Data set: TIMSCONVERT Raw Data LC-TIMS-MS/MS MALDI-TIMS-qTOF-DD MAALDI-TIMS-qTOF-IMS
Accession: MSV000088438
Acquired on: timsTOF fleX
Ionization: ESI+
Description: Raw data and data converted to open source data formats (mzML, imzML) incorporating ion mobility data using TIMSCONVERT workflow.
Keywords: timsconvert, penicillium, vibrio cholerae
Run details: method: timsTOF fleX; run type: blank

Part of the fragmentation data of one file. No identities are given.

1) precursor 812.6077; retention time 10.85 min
(101.0613 999)
(173.1206 211)
(245.1771 139)
(812.6061 110)
(317.2370 77)
(174.1242 56)
(795.5782 45)
(102.0646 45)
(389.2812 38)
(113.1356 36)

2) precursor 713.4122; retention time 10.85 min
(633.4574 999)
(633.4653 480)
(633.4733 400)
(177.1168 351)
(133.0833 346)
(635.4476 289)
(634.4601 271)
(633.4534 266)
(133.0870 244)
(633.4454 231)

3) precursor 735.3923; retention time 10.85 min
(735.3981 999)
(735.3895 608)
(735.3938 472)
(655.5011 82)
(213.1136 59)
(445.2489 48)
(634.4800 43)
(704.9509 42)
(733.4495 40)
(165.1309 37)

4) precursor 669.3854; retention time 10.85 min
(589.4340 999)
(589.4302 457)
(590.4319 267)
(590.4358 60)
(637.4609 26)
(545.4153 25)

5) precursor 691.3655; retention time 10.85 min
(691.3682 999)
(691.3724 806)
(342.1470 24)

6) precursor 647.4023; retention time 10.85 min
(567.4483 999)
(567.4558 613)
(567.4445 596)
(567.4520 312)
(568.4538 208)
(568.4500 205)
(568.4463 189)
(568.4576 184)
(133.0888 160)
(568.4425 155)

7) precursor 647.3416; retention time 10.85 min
(647.3418 999)
(647.3458 707)
(647.3498 308)
(647.3378 189)
(147.0804 42)
(105.0719 40)
(396.9008 26)
(593.0267 24)

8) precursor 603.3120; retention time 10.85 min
(603.3150 999)
(603.3111 340)
(603.3189 333)
(142.9415 104)
(173.1226 88)
(326.9332 79)
(601.2906 74)
(447.1315 72)
(513.2644 61)
(533.0235 53)

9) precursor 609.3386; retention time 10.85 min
(609.3424 999)
(609.3385 180)
(266.1780 21)
(105.0703 21)
(111.0460 19)
(217.1093 17)
(606.6967 16)
(555.3210 13)
(177.1315 12)
(603.3267 12)

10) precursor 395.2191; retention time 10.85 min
(313.1718 999)
(313.1690 743)
(98.9610 297)
(314.1765 256)
(313.1662 242)
(331.1814 209)
(126.9696 208)
(313.1746 206)
(158.9953 189)
(152.9974 162)

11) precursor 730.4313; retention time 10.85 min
(633.4574 999)
(634.4601 297)
(713.4180 49)
(635.4675 36)
(635.4595 35)
(635.4516 29)
(649.4342 25)

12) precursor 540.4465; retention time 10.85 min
(523.4280 999)
(523.4244 659)
(133.0870 648)
(213.0398 505)
(145.0540 401)
(329.3090 395)
(540.4445 395)
(413.2733 329)
(328.2088 318)
(330.3077 307)

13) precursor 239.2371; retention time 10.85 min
(95.0868 999)
(95.0853 826)
(111.1192 439)
(97.1022 324)
(109.1012 319)
(239.2403 298)
(109.1061 293)
(95.0884 282)
(96.0911 282)
(109.1045 235)

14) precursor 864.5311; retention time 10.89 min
(765.5312 999)
(105.0719 862)
(766.5371 663)
(864.5298 495)
(847.5017 436)
(845.4925 324)
(767.5394 314)
(846.4854 310)
(133.0870 305)
(846.4991 280)

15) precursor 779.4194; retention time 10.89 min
(779.4232 999)
(779.4100 159)
(133.0815 127)
(761.4442 126)
(699.5278 125)
(301.1497 96)
(680.4999 94)
(700.5397 85)
(681.5103 79)
(729.3809 73)

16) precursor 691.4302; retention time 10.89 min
(611.4741 999)
(611.4781 900)
(612.4788 521)
(611.4702 383)
(612.4749 362)
(612.4827 342)
(611.4820 223)
(611.4663 148)
(133.0888 123)
(415.2546 106)

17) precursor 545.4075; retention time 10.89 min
(545.4005 999)
(545.4079 536)
(545.4042 463)
(543.3837 302)
(122.1043 206)
(211.1411 173)
(430.2685 168)
(498.3027 161)
(125.0980 157)
(365.3476 147)

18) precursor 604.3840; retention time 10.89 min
(604.3829 999)
(177.1315 957)
(263.1650 611)
(207.1032 427)
(207.1077 421)
(475.2308 408)
(475.2377 365)
(121.0658 332)
(163.0782 322)
(121.0693 302)

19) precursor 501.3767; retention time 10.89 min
(501.3800 999)
(223.1394 357)
(121.0675 304)
(439.1313 229)
(102.1317 219)
(361.3113 179)
(417.1309 153)
(425.3559 119)
(311.2563 34)
(465.7431 31)

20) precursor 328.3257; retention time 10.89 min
(328.3233 999)
(95.0853 874)
(328.3262 493)
(311.3176 317)
(95.0884 215)
(179.1817 211)
(283.2851 183)
(310.2868 179)
(245.1944 173)
(312.2999 170)

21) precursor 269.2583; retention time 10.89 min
(186.2238 999)
(186.2259 654)
(186.2281 463)
(97.0991 173)
(186.2151 156)
(100.1135 153)
(186.2216 149)
(184.2086 107)
(128.1458 106)
(114.1295 104)

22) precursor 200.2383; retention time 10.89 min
(200.2407 999)
(200.2385 443)
(116.1456 130)
(116.1422 27)
(117.1509 6)

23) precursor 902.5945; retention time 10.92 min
(804.6030 999)
(804.6209 457)
(804.6119 414)
(117.0945 392)
(804.6075 365)
(133.0888 356)
(885.5558 339)
(805.6298 302)
(805.6074 290)
(805.6119 283)

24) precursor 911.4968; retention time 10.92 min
(911.5088 999)
(911.5040 824)
(176.1465 419)
(105.0703 393)
(225.1266 323)
(911.4849 288)
(831.6133 275)
(817.8536 240)
(133.0888 222)
(861.4520 175)

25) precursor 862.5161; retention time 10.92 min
(765.5399 999)
(765.5312 733)
(766.5371 371)
(766.5459 326)
(845.5017 247)
(845.4879 220)
(105.0719 195)
(846.4899 109)
(767.5438 98)
(767.5306 95)

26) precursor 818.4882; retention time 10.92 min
(721.5153 999)
(721.5068 801)
(722.5132 416)
(801.4683 320)
(723.5245 111)
(723.5032 99)
(106.0770 85)
(113.0986 70)
(135.0815 66)
(105.0703 61)

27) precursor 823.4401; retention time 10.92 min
(823.4444 999)
(821.5092 253)
(309.1383 168)
(773.4084 157)
(821.5001 154)
(530.3089 149)
(743.5543 126)
(105.0735 123)
(133.0924 123)
(806.9536 28)

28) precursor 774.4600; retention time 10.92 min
(677.4857 999)
(677.4775 611)
(678.4897 241)
(757.4420 240)
(679.4944 169)
(678.4815 157)
(677.5557 87)
(758.4427 73)
(757.4551 65)
(678.4609 62)

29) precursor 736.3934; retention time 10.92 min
(736.3926 999)
(105.0703 721)
(736.4012 567)
(347.2490 378)
(388.2000 358)
(655.5051 253)
(97.0804 244)
(206.1673 239)
(736.3884 234)
(685.3523 229)

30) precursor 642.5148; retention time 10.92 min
(642.5140 999)
(642.5180 458)
(642.5220 290)
(642.5099 239)
(469.3582 158)
(625.4883 147)
(133.0851 137)
(103.0408 118)
(537.4435 118)
(109.1045 112)

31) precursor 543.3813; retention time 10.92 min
(543.3837 999)
(111.1159 470)
(109.1028 368)
(482.1075 345)
(524.4228 345)
(151.0762 327)
(283.2718 327)
(524.4300 295)
(525.4257 285)
(490.4288 276)

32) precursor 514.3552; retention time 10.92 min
(435.3709 999)
(497.3648 402)
(234.0237 377)
(441.2631 377)
(133.0870 364)
(149.0591 334)
(195.9637 288)
(115.0972 279)
(435.3742 279)
(327.2047 271)

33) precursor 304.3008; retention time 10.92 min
(304.3034 999)
(304.3006 545)
(304.2979 313)
(106.0656 119)
(212.2425 112)
(213.2474 103)
(212.2355 41)
(190.1714 20)

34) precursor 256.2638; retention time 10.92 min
(256.2662 999)
(256.2636 443)
(256.2611 421)
(240.2631 181)

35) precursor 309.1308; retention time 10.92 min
(309.1327 999)
(309.1299 830)
(186.8345 187)
(101.0613 34)

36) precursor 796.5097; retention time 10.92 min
(716.5575 999)
(716.5533 790)
(133.0888 741)
(97.1038 659)
(177.1252 521)
(139.1487 461)
(161.1145 373)
(111.1209 346)
(494.3035 313)
(717.5604 313)

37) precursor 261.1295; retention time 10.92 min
(260.1207 999)
(261.1335 603)
(261.1309 223)

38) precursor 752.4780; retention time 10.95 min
(672.5261 999)
(672.5220 643)
(133.0888 497)
(673.5305 383)
(672.5302 371)
(672.5343 317)
(672.5179 265)
(673.5264 241)
(672.5384 179)
(133.0870 168)

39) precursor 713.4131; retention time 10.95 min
(633.4534 999)
(633.4614 576)
(633.4454 524)
(633.4574 242)
(283.2292 230)
(525.3387 217)
(634.4442 207)
(669.5051 194)
(634.4601 191)
(635.4675 181)

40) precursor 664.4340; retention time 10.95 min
(584.4761 999)
(584.4723 457)
(584.4838 271)
(585.4775 226)
(584.4799 211)
(584.4684 158)
(585.4851 156)
(585.4890 128)
(97.1006 94)
(585.4698 85)

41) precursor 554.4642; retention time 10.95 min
(554.4611 999)
(537.4326 862)
(537.4399 784)
(133.0870 371)
(537.4252 371)
(538.4442 343)
(539.4457 213)
(299.2960 166)
(146.9960 163)
(215.0883 151)

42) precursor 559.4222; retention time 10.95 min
(559.4211 999)
(559.4174 459)
(559.4249 406)
(479.3979 402)
(479.4014 390)
(283.1734 298)
(559.4286 212)
(239.1523 165)
(478.2257 157)
(525.3858 126)

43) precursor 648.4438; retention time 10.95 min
(648.4520 999)
(648.4479 866)
(648.4439 798)
(133.0851 669)
(639.4374 650)
(639.9330 624)
(133.0870 598)
(646.4816 431)
(646.4736 420)
(640.4327 405)

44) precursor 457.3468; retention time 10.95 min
(457.3508 999)
(457.3441 437)
(457.3474 390)
(365.1453 203)
(345.1967 181)
(457.3407 169)
(391.3229 142)
(224.1248 140)
(315.1773 137)
(333.1543 137)

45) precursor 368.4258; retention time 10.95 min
(368.4259 999)
(368.4290 800)
(368.4229 336)
(324.3325 50)
(215.2134 36)

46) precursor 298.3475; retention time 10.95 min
(298.3481 999)
(298.3509 472)
(298.3454 241)
(256.2636 227)
(123.1175 177)
(258.1594 149)
(282.2169 149)
(95.0868 135)
(237.2597 124)
(238.2294 114)

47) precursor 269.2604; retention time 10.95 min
(186.2238 999)
(186.2216 894)
(186.2259 452)
(102.1301 214)
(102.1269 131)
(111.1126 111)
(250.8211 90)
(269.2601 82)
(184.2108 81)
(135.1201 60)

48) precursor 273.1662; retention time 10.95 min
(273.1664 999)
(259.0641 865)
(273.1690 768)

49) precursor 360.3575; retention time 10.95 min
(360.3658 999)
(360.3778 366)
(360.3568 244)

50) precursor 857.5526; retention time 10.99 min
(133.0851 999)
(100.1230 568)
(133.0888 563)
(760.5592 537)
(840.5418 462)
(760.5810 370)
(841.5592 326)
(177.1168 269)
(603.0239 246)
(757.3638 246)

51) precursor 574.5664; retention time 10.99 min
(574.5701 999)
(96.0818 52)
(150.0717 48)
(364.3214 35)
(572.5680 34)
(427.3627 23)

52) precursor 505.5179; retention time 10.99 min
(270.3165 999)
(270.3191 698)
(270.3217 384)
(270.3139 195)
(200.2407 124)
(271.3203 121)
(271.3177 68)
(272.3286 61)
(271.3047 56)
(186.2281 51)

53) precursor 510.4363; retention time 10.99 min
(493.4150 999)
(97.0711 710)
(493.4080 634)
(493.4115 481)
(133.0888 409)
(510.4329 393)
(133.0870 333)
(107.0869 313)
(471.0887 313)
(125.0644 305)

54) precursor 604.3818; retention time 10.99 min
(177.1315 999)
(604.3829 989)
(263.1676 721)
(163.0782 482)
(475.2377 393)
(475.2308 239)
(121.0675 225)
(264.1683 195)
(207.1055 194)
(264.1734 186)

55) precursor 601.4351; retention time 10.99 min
(601.4417 999)
(595.4073 517)
(592.9343 477)
(593.4385 451)
(593.4308 389)
(593.4347 366)
(592.9382 335)
(481.2993 331)
(322.2385 302)
(592.9305 302)

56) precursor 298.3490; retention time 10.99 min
(298.3509 999)
(298.3481 994)
(256.2662 299)
(298.3454 248)
(186.2259 183)
(256.2737 133)
(186.2238 109)
(256.2687 106)
(257.2563 93)
(121.1040 86)

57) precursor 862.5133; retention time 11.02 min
(765.5355 999)
(846.4945 541)
(766.5328 497)
(767.5394 449)
(845.4879 422)
(765.4831 418)
(765.5530 365)
(133.0833 352)
(105.0784 277)
(862.5052 251)

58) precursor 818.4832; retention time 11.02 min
(721.5110 999)
(721.5026 849)
(722.5174 776)
(801.4817 185)
(802.4842 164)
(723.5202 152)
(105.0752 144)
(133.0906 131)
(738.4825 119)
(800.6409 115)

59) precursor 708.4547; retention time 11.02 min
(628.5035 999)
(628.4955 698)
(628.4995 385)
(629.5101 354)
(629.5062 348)
(628.5074 256)
(629.5022 254)
(133.0888 190)
(629.4903 170)
(629.4982 167)

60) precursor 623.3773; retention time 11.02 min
(545.4005 999)
(545.4079 733)
(623.3835 643)
(545.3969 497)
(545.4116 385)
(545.4042 352)
(621.4438 314)
(542.4521 271)
(546.3826 199)
(309.2772 193)

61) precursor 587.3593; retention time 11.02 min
(263.1676 999)
(263.1650 835)
(177.1315 695)
(121.0675 427)
(263.1701 376)
(264.1632 282)
(177.1294 270)
(264.1709 241)
(475.2377 221)
(207.1055 218)

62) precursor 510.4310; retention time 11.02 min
(493.4150 999)
(493.4115 506)
(493.4080 481)
(493.4045 351)
(494.4124 290)
(113.1339 214)
(142.9982 214)
(471.2465 209)
(493.4185 209)
(300.3002 206)

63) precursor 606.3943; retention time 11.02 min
(606.3931 999)
(606.4009 585)
(604.4062 451)
(604.4295 397)
(604.4218 325)
(604.4139 264)
(604.4256 243)
(606.3970 243)
(117.0928 217)
(188.1068 180)

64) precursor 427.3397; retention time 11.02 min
(427.3430 999)
(427.3365 649)
(427.3398 169)
(133.0669 160)
(133.0687 129)
(411.3737 129)
(412.2748 100)
(385.1764 92)
(385.1795 71)
(371.1639 48)

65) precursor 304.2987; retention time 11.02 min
(212.2355 999)
(134.0988 551)
(212.2402 545)

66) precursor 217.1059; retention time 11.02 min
(217.1093 999)
(217.1069 644)
(217.1023 340)
(100.9565 193)
(95.0498 171)
(116.9731 161)
(135.9314 139)
(133.9324 133)
(159.0252 123)
(133.9287 103)

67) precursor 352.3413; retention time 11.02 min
(311.3176 999)
(329.3262 988)
(129.0939 522)
(245.2340 516)
(127.0961 427)
(241.2389 427)
(329.3234 422)
(352.3414 416)
(111.1209 350)
(125.1104 350)

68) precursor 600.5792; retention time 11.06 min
(600.5855 999)
(600.5817 457)
(600.5778 349)
(111.0909 58)
(356.2856 55)
(293.3063 45)
(314.2802 36)
(599.0607 16)
(293.3009 7)

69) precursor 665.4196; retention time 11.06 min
(584.4761 999)
(665.4265 899)
(584.4723 894)
(665.4225 757)
(584.4838 718)
(585.4851 617)
(133.0851 608)
(665.4143 455)
(665.4184 400)
(585.4775 329)

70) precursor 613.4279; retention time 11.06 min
(613.4296 999)
(613.4335 812)
(613.4217 469)
(613.4257 390)
(157.0882 282)
(441.3262 253)
(441.3196 237)
(469.3548 220)
(359.1728 211)
(359.1698 207)

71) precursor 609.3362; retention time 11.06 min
(609.3424 999)
(609.3385 905)
(530.0178 86)
(534.3012 76)
(486.0363 66)
(594.2241 42)
(454.1358 30)

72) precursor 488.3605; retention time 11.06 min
(391.3479 999)
(488.3558 894)
(391.3448 703)
(391.3385 575)
(488.3593 552)
(488.3662 529)
(408.3664 465)
(253.1817 447)
(392.3458 424)
(221.1421 418)

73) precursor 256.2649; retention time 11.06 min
(256.2687 999)
(256.2662 471)
(256.2636 340)
(130.1248 116)

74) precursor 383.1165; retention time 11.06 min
(383.1168 999)
(323.0929 154)

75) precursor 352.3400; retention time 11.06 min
(99.0632 999)
(312.3166 912)
(311.3176 577)
(95.0853 520)
(125.1386 458)
(309.2994 453)
(313.3116 448)
(97.1038 443)
(101.0803 422)
(311.3120 391)

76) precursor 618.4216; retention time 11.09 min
(540.4481 999)
(540.4445 408)
(360.1768 283)
(136.9207 257)
(601.3370 232)
(97.1006 227)
(419.1861 224)
(131.0729 206)
(455.3658 201)
(511.3687 201)

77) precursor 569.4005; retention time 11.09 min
(569.4074 999)
(569.3999 918)
(569.4037 418)
(569.3923 355)
(221.1397 340)
(125.0626 333)
(531.1062 266)
(217.1256 259)
(526.9953 240)
(401.1527 215)

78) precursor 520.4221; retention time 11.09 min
(309.2800 999)
(121.1040 446)
(310.2868 446)
(130.1626 409)
(503.3918 357)
(323.2292 345)
(484.3967 342)
(164.9989 327)
(217.1116 312)
(431.1803 312)

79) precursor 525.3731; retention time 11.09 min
(525.3785 999)
(525.3749 189)
(523.3594 89)
(95.0868 67)
(435.1665 67)
(286.2906 60)
(523.3774 58)
(486.3289 53)
(480.4053 47)
(510.4186 45)

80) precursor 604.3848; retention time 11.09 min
(177.1315 999)
(604.3907 933)
(604.3829 561)
(121.0658 554)
(263.1650 538)
(532.3050 530)
(207.1055 301)
(264.1709 286)
(207.0918 222)
(475.2308 222)

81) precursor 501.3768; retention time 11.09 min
(501.3800 999)
(501.3764 578)
(486.2139 457)
(485.3502 432)
(111.0843 355)
(111.0443 300)
(282.2541 252)
(421.1945 252)
(222.9765 249)
(501.3835 249)

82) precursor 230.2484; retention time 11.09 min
(108.0473 999)
(212.2402 571)

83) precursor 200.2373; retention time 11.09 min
(200.2407 999)
(200.2385 472)
(116.1439 54)
(116.1456 38)
(116.1473 32)
(117.1492 21)
(114.1295 11)

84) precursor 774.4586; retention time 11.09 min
(677.4775 999)
(677.4857 960)
(678.4856 883)
(677.4940 411)
(105.0719 357)
(758.4514 270)
(133.0888 226)
(161.1185 213)
(757.4551 195)
(677.7696 162)

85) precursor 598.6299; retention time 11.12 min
(598.6275 999)
(598.6353 720)
(598.6237 469)
(598.6391 336)
(598.6314 250)
(598.6159 203)
(598.4149 32)
(598.6855 32)

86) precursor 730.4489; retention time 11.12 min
(730.4525 999)
(730.4568 711)
(730.4482 454)
(105.0719 440)
(107.0476 346)
(489.1768 300)
(185.0826 267)
(149.0591 244)
(416.0214 213)
(633.4614 185)

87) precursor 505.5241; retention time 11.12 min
(270.3191 999)
(270.3165 385)
(270.3217 306)
(271.3151 171)
(270.3139 151)
(200.2385 135)
(200.2407 125)
(186.2324 62)
(271.3203 56)
(271.3177 50)

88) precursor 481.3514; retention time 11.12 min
(481.3513 999)
(481.3479 931)
(481.3583 583)
(481.3548 500)
(481.3444 188)
(207.1032 161)
(283.1841 160)
(445.3389 146)
(141.0190 139)
(283.1867 137)

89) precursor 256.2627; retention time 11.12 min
(256.2662 999)
(95.0914 90)

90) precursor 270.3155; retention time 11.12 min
(270.3191 999)
(270.3165 396)
(186.2259 7)
(102.1317 6)

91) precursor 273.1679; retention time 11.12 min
(273.1716 999)
(273.1690 539)
(273.1664 201)
(184.0542 115)
(128.0725 108)
(138.1290 103)
(219.0532 28)

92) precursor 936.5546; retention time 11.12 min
(105.0719 999)
(133.0870 430)
(259.1683 406)
(133.0851 378)
(191.1096 360)
(936.5594 322)
(133.0888 285)
(857.4910 271)
(131.0910 247)
(917.6163 247)

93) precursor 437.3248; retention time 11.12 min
(437.3217 999)
(354.1918 444)
(116.9509 439)
(437.3250 414)
(381.3033 409)
(356.1902 383)
(309.1911 379)
(336.1926 358)
(397.1023 293)
(201.2460 288)

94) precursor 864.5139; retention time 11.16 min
(765.5312 999)
(864.5206 906)
(105.0703 877)
(766.5284 613)
(105.0735 605)
(765.5486 503)
(106.0738 455)
(133.0851 370)
(787.5665 357)
(135.1182 333)

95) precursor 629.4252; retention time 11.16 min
(125.0980 999)
(125.0962 842)
(483.3713 718)
(227.1370 599)
(483.3678 580)
(427.3006 529)
(356.1872 525)
(133.0888 502)
(427.3169 488)
(213.1113 479)

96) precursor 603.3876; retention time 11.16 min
(523.4208 999)
(385.1764 461)
(199.0997 352)
(442.3227 347)
(413.2701 304)
(285.2781 295)
(397.2944 295)
(507.0432 295)
(510.2758 290)
(141.0528 285)

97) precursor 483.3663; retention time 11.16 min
(483.3713 999)
(136.9207 550)
(154.9347 536)
(136.9244 473)
(483.3678 442)
(101.0947 361)
(155.9514 256)
(466.3947 235)
(361.1732 193)
(187.1133 186)

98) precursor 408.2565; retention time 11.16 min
(196.1141 999)
(408.2578 688)
(408.2610 683)
(119.0882 598)
(197.1157 574)
(196.1163 458)
(392.2300 438)
(197.1201 344)
(120.0906 257)
(197.1179 231)

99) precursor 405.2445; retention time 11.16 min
(405.2492 999)
(405.2461 882)
(390.2233 503)
(390.2264 251)
(119.0865 136)
(119.0882 104)
(390.2296 90)
(391.2260 76)
(196.1141 68)
(391.2291 44)

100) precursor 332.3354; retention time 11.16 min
(332.3356 999)
(332.3327 782)
(119.0865 181)
(240.2778 110)
(104.0620 103)
(212.2425 69)
(240.2680 66)

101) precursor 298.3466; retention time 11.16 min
(298.3481 999)
(298.3454 763)
(298.3509 415)
(256.2662 120)
(137.1353 81)
(186.2259 68)
(167.1821 67)
(186.2302 56)
(254.2892 55)
(95.0853 54)

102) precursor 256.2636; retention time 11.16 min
(256.2662 999)
(97.1022 155)
(240.2924 86)

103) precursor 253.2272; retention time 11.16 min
(253.2294 999)
(165.0699 481)
(95.0868 355)
(170.8595 289)
(193.1972 230)
(111.1192 213)

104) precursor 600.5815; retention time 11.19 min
(600.5817 999)
(600.5894 852)
(600.5855 653)
(185.1707 358)
(208.1506 291)
(598.5386 262)
(239.2427 232)
(583.5367 195)
(310.3147 181)
(598.5657 136)

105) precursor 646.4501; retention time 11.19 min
(567.4483 999)
(125.0980 551)
(157.0882 506)
(469.3514 465)
(646.4575 448)
(117.0928 397)
(355.1798 393)
(567.4520 366)
(611.4155 346)
(199.0974 342)

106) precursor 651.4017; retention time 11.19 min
(651.4090 999)
(651.4050 337)
(101.0629 175)
(151.0801 162)
(125.0980 157)
(227.1299 138)
(187.0376 134)
(555.4067 125)
(649.4302 121)
(614.4672 119)

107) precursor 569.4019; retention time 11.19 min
(569.4037 999)
(569.3999 669)
(133.0870 627)
(371.2126 321)
(552.4610 318)
(133.0888 297)
(372.2333 291)
(101.0581 288)
(177.1168 285)
(371.2339 242)

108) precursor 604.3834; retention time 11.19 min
(604.3868 999)
(163.0782 488)
(263.1676 415)
(531.2992 391)
(177.1294 378)
(475.2411 262)
(121.0658 230)
(207.1055 213)
(475.2308 162)
(264.1734 141)

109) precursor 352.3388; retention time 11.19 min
(329.3262 999)
(311.3148 631)
(329.3291 458)
(352.3414 372)
(213.2036 357)
(227.2180 353)
(99.0648 349)
(111.1176 341)
(129.1136 341)
(127.0943 317)

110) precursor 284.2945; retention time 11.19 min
(284.2967 999)
(284.2940 260)
(95.0868 95)
(126.1004 81)
(266.2580 74)
(102.0902 59)

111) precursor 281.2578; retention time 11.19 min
(281.2593 999)
(134.0988 397)
(281.2620 372)
(107.0869 252)
(110.0706 235)
(121.1058 220)
(161.1346 205)
(109.1012 200)
(151.1520 200)
(169.0918 187)

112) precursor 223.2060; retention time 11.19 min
(223.2078 999)
(223.2055 328)
(139.1188 308)
(97.1022 281)
(128.1154 215)
(109.1045 155)

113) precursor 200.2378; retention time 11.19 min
(200.2407 999)
(200.2385 587)
(116.1456 75)
(116.1439 30)
(116.1542 15)
(114.1295 13)
(117.1492 11)
(114.1312 10)
(116.1388 10)
(116.1422 10)

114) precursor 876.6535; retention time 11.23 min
(133.0870 999)
(133.0851 712)
(876.6528 623)
(876.6575 510)
(133.0888 298)
(131.0729 280)
(133.1034 275)
(876.6481 270)
(876.6621 214)
(117.0911 197)

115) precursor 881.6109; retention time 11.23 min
(881.6147 999)
(881.6194 543)
(105.0703 305)
(525.0599 278)
(309.2856 242)
(546.3531 242)
(542.0731 194)
(865.6872 174)
(134.0934 107)
(523.1786 91)

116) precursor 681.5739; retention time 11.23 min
(115.0870 999)
(115.0887 766)
(681.5804 591)
(681.5763 289)
(115.0904 256)
(663.4550 225)
(95.0884 150)
(681.5721 147)
(681.5681 134)
(133.0979 119)

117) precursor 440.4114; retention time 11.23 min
(184.1700 999)
(184.1722 693)
(184.1743 472)
(440.4138 436)
(422.4050 433)
(440.4071 428)
(422.4083 426)
(440.4104 374)
(422.4018 335)
(406.3762 231)

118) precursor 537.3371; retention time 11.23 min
(537.3409 999)
(537.3336 493)
(485.1935 464)
(537.3446 443)
(381.3064 326)
(371.1700 297)
(231.0356 280)
(336.2071 251)
(500.3473 251)
(283.1149 242)
